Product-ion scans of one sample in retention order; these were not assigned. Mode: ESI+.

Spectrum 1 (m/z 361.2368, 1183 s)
strong (>30%): 326.2014 343.1286 344.1374
medium (5-30%): 290.2939 308.2767 315.9892 317.1865 319.0923 325.1985 330.8606 345.0954
weak (<5%): 130.9234 172.2051 193.1373 200.1435 207.2481 208.2535 213.1299 227.2595 237.2444 248.8992 268.0421 270.0281 279.8799 284.1592 286.2426 286.9592 288.2003 293.0788 294.3044 301.3098 314.2419 320.7433 327.2739 334.1397 335.0116

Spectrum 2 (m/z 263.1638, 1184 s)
strong (>30%): 228.0372 246.0237
medium (5-30%): 120.9238 122.0126 147.9720 152.0359 162.1462 163.9512 182.0318 200.1855 210.1050 218.1645 221.9313
weak (<5%): 117.1382 129.0534 129.9046 131.9793 134.9487 136.0698 138.0704 144.0265 147.0580 149.9922 160.1821 171.8804 178.0629 179.9008 189.9731 204.2464 221.1444 222.8611 236.1755

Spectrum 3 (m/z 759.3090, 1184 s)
strong (>30%): 497.1118 661.1417
medium (5-30%): 399.0112 461.2499 681.6346 712.9296 722.8943 741.2101
weak (<5%): 341.0990 381.1350 563.3149 648.8994 667.0528 679.3306 721.1375 740.4238

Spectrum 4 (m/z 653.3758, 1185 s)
strong (>30%): 272.0927 319.3096 329.0675 371.1781 577.9138 585.4923 607.2598 626.0660 635.4251
medium (5-30%): 283.3333 363.1979 378.1369 441.9167 443.3608 485.4178 499.2837 541.3828 583.9454 584.6260 606.7319 617.0391 634.6971
weak (<5%): 488.9167

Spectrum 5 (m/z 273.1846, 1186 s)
strong (>30%): 132.9739 167.0210 227.8795 255.0840
medium (5-30%): 121.0267 173.0749 199.1598 213.2108 226.9762 231.0586 237.1311
weak (<5%): 109.0057 145.1224 147.0943 149.1734 157.0516 161.0462 171.0529 184.9779 186.9347 197.2400 215.1283 217.1057 229.0340 241.2180 245.1309 264.1385

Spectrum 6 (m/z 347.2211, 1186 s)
strong (>30%): 129.1209 157.0874 170.9783 174.9426 181.0453 183.0500 189.0664 195.0968 199.1340 201.1756 217.0797 237.1607 255.1160 273.2495 281.1947 301.0885 329.1917
medium (5-30%): 109.0150 117.1280 118.9714 131.0166 133.0417 135.0758 140.9210 145.0872 169.1225 173.1518 185.1639 207.1261 209.1328 211.1441 213.1771 219.1442 227.1313 275.1701 311.3200

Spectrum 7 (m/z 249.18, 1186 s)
strong (>30%): 135.0166 189.1274 213.1114 231.0275
medium (5-30%): 92.8818 107.0000 121.0296 133.0911 146.9555 149.0179 157.0654 161.1134 167.0037 171.0605 175.0298 179.1172 185.0624 187.0630 193.0902 203.1162 205.1338 207.0562
weak (<5%): 90.9757 94.8686 105.0207 108.8621 119.0684 131.0513 145.0077 151.1159 153.1416 165.1652 173.1192 195.1483 216.8862 221.1284

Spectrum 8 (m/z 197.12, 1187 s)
strong (>30%): 134.9952 179.0010
medium (5-30%): 160.9916
weak (<5%): 107.0025 133.0783 141.0045 155.0829 169.0050

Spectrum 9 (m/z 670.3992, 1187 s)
strong (>30%): 329.0783 473.2862 624.6161 635.2763 652.3467
medium (5-30%): 259.9091 311.2344 490.8775 543.2402 551.0571 595.8248 599.4554 608.5016 637.4089 652.8885
weak (<5%): 240.1178 358.7931 359.7845 372.0265 399.1157 427.0304 453.4167 489.6931 571.4774 616.1292 634.6322

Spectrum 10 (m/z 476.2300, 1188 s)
strong (>30%): 231.1057 235.2302 249.1118 346.1464 396.4050 410.3306 438.9382 453.8898 457.2597 458.1904 458.8886
medium (5-30%): 175.8437 273.2484 289.2858 303.9464 312.1625 313.3485 314.2307 318.8155 320.2919 321.2478 339.2788 345.3287 355.1967 359.4073 370.1146 371.2712 372.0021 376.4121 380.9811 391.4476 410.8687 441.1147 443.0949 446.8765 462.5137

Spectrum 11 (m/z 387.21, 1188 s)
strong (>30%): 277.0752 313.2444 317.0545 355.1017 369.1249
medium (5-30%): 171.0667 182.8910 187.1668 247.1582 279.0711 286.9337 289.1835 315.3669 324.2403 327.1755 329.3139 334.3293 338.3516 338.8583 341.2490 346.0411 351.3647 352.1686 369.7585 372.0709
weak (<5%): 180.1546 207.0766 229.1239 242.9706 269.1906 281.3367 319.1844 323.1254 331.1412 333.2633 345.2223

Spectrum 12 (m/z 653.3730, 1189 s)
strong (>30%): 330.3327 355.3342 474.2599 544.1639 561.4823 565.2165
medium (5-30%): 320.0238 329.3864 357.1201 365.0863 374.1591 376.2776 406.1982 422.1902 493.0289 540.2872 555.2861 594.7856 617.3644 622.2533
weak (<5%): 457.0000

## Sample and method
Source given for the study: sea water
Acquired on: TSQ Vantage (Thermo Scientific)
Setting: coastal bay, surface water
Material: surface seawater
Method: reverse phase LC, TSQ Vantage SRM, ESI
Data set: MetaboLights MTBLS293 - GNPS Metabolites from surface seawater collected in Narragansett Bay
Tags: sea water
